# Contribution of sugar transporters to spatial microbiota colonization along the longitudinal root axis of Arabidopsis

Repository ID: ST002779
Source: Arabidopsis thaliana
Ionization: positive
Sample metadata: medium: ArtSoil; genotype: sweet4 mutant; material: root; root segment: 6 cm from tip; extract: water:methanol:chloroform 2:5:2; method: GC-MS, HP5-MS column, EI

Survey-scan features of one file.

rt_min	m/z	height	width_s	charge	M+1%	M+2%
14.28	177.0	1.5e3	3	-	-	-
14.28	289.1	1.3e3	3	-	-	-
14.28	116.0	5.5e3	3	-	-	-
14.28	146.1	5.4e3	5	-	-	-
14.28	214.0	3.5e3	2	-	-	-
14.28	145.0	2.8e3	2	-	-	-
14.28	200.0	2.7e3	2	-	-	-
14.28	102.0	2.6e3	3	-	-	-
14.28	83.0	2.3e3	4	-	-	-
14.28	190.0	2.0e3	2	-	-	-
14.28	406.1	2.0e3	2	1	25	24
14.28	85.0	1.9e3	4	-	-	-
14.28	229.0	1.8e3	2	-	-	-
14.28	226.0	1.6e3	2	-	-	-
14.28	261.0	1.5e3	2	-	-	-
14.28	150.9	1.4e3	2	-	-	-
14.28	98.0	1.3e3	3	-	-	-
14.28	247.1	8.5e3	2	1	23	-
14.28	101.0	7.6e3	2	-	-	-
14.28	189.0	6.6e3	2	-	-	-
14.28	176.0	6.3e3	2	-	-	-
14.28	72.1	6.1e3	3	-	-	-
14.28	172.1	5.8e3	2	-	-	-
14.28	204.0	5.4e3	3	-	-	-
14.28	191.0	5.4e3	4	-	-	-
14.28	156.1	4.9e3	2	-	-	-
14.28	264.1	3.9e3	2	-	-	-
14.28	163.0	3.3e3	2	-	-	-
14.28	257.1	3.2e3	3	-	-	-
14.28	215.1	3.2e3	2	-	-	-
14.28	288.1	3.1e3	2	-	-	-
14.28	230.1	3.0e3	2	-	-	-
14.28	135.0	2.7e3	3	-	-	-
14.28	61.0	2.4e3	3	-	-	-
14.28	228.0	2.3e3	2	-	-	-
14.28	99.0	2.2e3	3	-	-	-
14.28	272.1	2.1e3	2	-	-	-
14.28	203.0	2.1e3	3	-	-	-
14.28	84.0	2.0e3	3	-	-	-
14.28	234.0	2.0e3	2	-	-	-
14.28	201.0	1.7e3	2	-	-	-
14.28	185.9	1.7e3	2	-	-	-
14.28	242.0	1.6e3	2	-	-	-
14.28	304.1	1.6e3	2	-	-	-
14.28	331.0	1.3e3	2	-	-	-
14.28	171.0	1.3e3	3	-	-	-
14.28	161.0	1.3e3	2	-	-	-
14.29	143.0	9.4e3	2	1	20	-
14.29	205.1	5.3e3	3	-	-	-
14.29	258.1	4.0e3	2	-	-	-
14.29	244.1	3.6e3	2	-	-	-
14.29	113.0	2.8e3	3	-	-	-
14.29	332.1	2.7e3	2	-	-	-
14.29	142.0	2.4e3	3	-	-	-
14.29	216.0	2.3e3	2	-	-	-
14.29	192.0	1.8e3	3	-	-	-
14.29	206.0	1.6e3	2	-	-	-
14.29	259.0	1.5e3	3	-	-	-
14.29	422.1	1.4e3	2	-	-	-
14.29	378.1	1.3e3	2	-	-	-
14.29	265.0	1.3e3	2	-	-	-
14.29	217.1	1.0e4	6	-	-	-
14.29	218.1	4.0e3	4	-	-	-
14.29	188.0	3.2e3	3	-	-	-
14.29	256.0	1.5e3	3	-	-	-
14.29	260.0	1.3e3	2	-	-	-
14.32	275.1	1.8e3	3	-	-	-
14.32	210.9	1.8e3	2	-	-	-
14.34	271.1	2.0e3	7	-	-	-
14.34	220.0	1.3e3	6	-	-	-
14.35	335.1	5.5e3	4	1	27	14
14.35	243.1	3.3e3	6	-	-	-
14.35	347.1	2.1e3	2	1	32	-
14.36	264.1	9.3e3	2	-	-	-
14.36	279.1	2.4e3	2	1	30	-
14.37	265.0	2.3e3	3	-	-	-
14.37	249.1	2.1e3	2	1	23	16
14.38	159.0	1.7e3	2	-	-	-
14.38	295.1	3.8e3	1	-	-	-
14.38	369.1	1.7e3	2	1	33	22
14.39	221.1	9.7e3	2	1	24	15
14.39	281.0	4.1e3	2	1	22	20
14.39	242.0	3.4e3	2	-	-	-
14.39	175.0	1.9e3	3	-	-	-
14.39	296.0	1.5e3	2	-	-	-
14.39	219.1	3.6e3	8	-	-	-
14.39	345.1	1.7e3	3	-	-	-
14.40	307.1	2.3e3	2	-	-	-
14.42	327.0	1.4e3	3	-	-	-
14.44	155.0	2.2e3	2	-	-	-
14.44	227.1	3.3e3	2	-	-	-
14.44	202.0	2.0e3	1	-	-	-
14.44	172.0	1.8e3	2	-	-	-
14.44	186.0	1.4e3	2	-	-	-
14.44	169.9	1.3e3	2	-	-	-
14.44	84.0	2.8e3	2	-	-	-
14.44	156.0	2.2e3	2	-	-	-
14.46	241.0	1.3e3	2	-	-	-
14.47	179.0	3.5e3	2	-	-	-
14.49	247.0	1.4e3	3	-	-	-
14.50	146.1	4.2e3	11	-	-	-
14.50	316.1	1.2e4	2	1	28	14
14.50	245.1	6.7e3	2	-	-	-
14.50	231.0	2.9e3	3	-	-	-
14.50	258.0	1.7e3	2	-	-	-
14.50	288.1	1.6e3	2	-	-	-
14.50	129.0	7.2e3	3	-	-	-
14.50	246.0	3.0e3	2	-	-	-
14.51	172.0	2.1e3	4	-	-	-
14.51	176.0	1.7e3	2	-	-	-
14.52	242.0	1.5e3	2	-	-	-
14.53	364.1	2.5e3	2	-	-	-
14.53	277.1	3.8e3	2	1	31	17
14.54	335.1	2.6e3	2	-	-	-
14.58	305.1	1.0e4	2	-	-	-
14.58	435.2	3.1e3	2	1	39	21
14.58	169.0	2.7e3	2	-	-	-
14.58	301.1	2.3e3	2	-	-	-
14.58	375.1	2.0e3	2	1	36	-
14.59	117.0	1.1e4	3	-	-	-
14.59	129.1	1.1e4	2	-	-	-
14.59	319.1	9.2e3	2	1	34	23
14.59	191.1	8.4e3	2	1	20	19
14.59	220.1	8.4e3	2	-	-	-
14.59	229.1	6.0e3	2	-	-	-
14.59	365.2	5.7e3	2	1	34	17
14.59	89.0	5.2e3	3	-	-	-
14.59	293.1	4.9e3	2	-	-	-
14.59	306.1	4.0e3	2	-	-	-
14.59	221.1	3.8e3	2	-	-	-
14.59	163.0	2.8e3	2	-	-	-
14.59	361.1	2.5e3	2	1	30	-
14.59	345.1	2.4e3	2	1	38	-
14.59	144.0	2.3e3	2	-	-	-
14.59	294.1	2.3e3	2	1	24	-
14.59	197.0	2.0e3	2	-	-	-
14.59	233.0	1.8e3	2	-	-	-
14.59	278.1	1.7e3	3	-	-	-
14.59	177.0	1.6e3	2	-	-	-
14.59	406.1	1.4e3	2	1	36	-
14.59	204.1	1.1e4	2	-	-	-
14.59	143.0	6.3e3	3	-	-	-
14.59	335.1	3.8e3	2	1	37	15
14.59	231.1	3.7e3	2	-	-	-
14.59	175.0	3.4e3	2	-	-	-
14.59	85.0	3.3e3	3	-	-	-
14.59	135.0	2.9e3	2	-	-	-
14.59	216.0	2.7e3	2	-	-	-
14.59	141.0	2.3e3	2	-	-	-
14.59	271.0	2.3e3	2	-	-	-
14.59	142.0	2.3e3	3	-	-	-
14.59	118.0	2.1e3	2	-	-	-
14.59	241.0	1.8e3	2	-	-	-
14.59	185.0	1.6e3	3	-	-	-
14.59	269.0	1.5e3	2	-	-	-
14.59	176.0	1.5e3	2	-	-	-
14.59	222.0	1.3e3	2	-	-	-
14.59	330.1	1.2e4	2	-	-	-
14.59	172.1	1.1e4	2	-	-	-
14.59	190.1	1.1e4	2	-	-	-
14.59	72.0	1.0e4	2	-	-	-
14.59	262.1	7.9e3	2	-	-	-
14.59	202.1	7.9e3	2	-	-	-
14.59	116.0	7.9e3	2	-	-	-
14.59	101.0	7.8e3	2	-	-	-
14.59	132.0	7.0e3	2	-	-	-
14.59	159.0	6.5e3	2	-	-	-
14.59	358.1	6.4e3	2	-	-	-
14.59	115.0	5.6e3	2	-	-	-
14.59	203.1	4.9e3	2	-	-	-
14.59	158.0	4.7e3	2	-	-	-
14.59	359.1	4.2e3	2	1	30	-
14.59	263.1	3.9e3	2	-	-	-
14.59	215.0	3.7e3	2	-	-	-
14.59	257.1	3.2e3	2	-	-	-
14.59	230.0	3.1e3	2	-	-	-
14.59	302.1	3.0e3	2	-	-	-
14.59	303.1	2.6e3	2	-	-	-
14.59	315.1	2.5e3	2	-	-	-
14.59	329.1	2.5e3	2	-	-	-
14.59	145.0	2.0e3	3	-	-	-
14.59	160.0	2.0e3	2	-	-	-
14.59	228.0	1.9e3	1	-	-	-
14.59	156.0	1.8e3	2	-	-	-
14.59	198.0	1.8e3	2	-	-	-
14.59	285.0	1.8e3	2	-	-	-
14.59	289.1	1.7e3	2	-	-	-
14.59	291.1	1.6e3	3	-	-	-
14.59	161.0	1.5e3	2	-	-	-
14.59	273.0	1.4e3	2	-	-	-
14.59	213.0	1.3e3	2	-	-	-
14.60	258.1	1.1e4	1	-	-	-
14.60	174.0	1.0e4	1	-	-	-
14.60	317.1	8.2e3	2	-	-	-
14.60	99.0	7.7e3	2	-	-	-
14.60	259.1	6.2e3	2	-	-	-
14.60	102.0	5.4e3	2	-	-	-
14.60	246.0	4.7e3	2	-	-	-
14.60	86.0	4.4e3	2	-	-	-
14.60	318.1	4.2e3	1	-	-	-
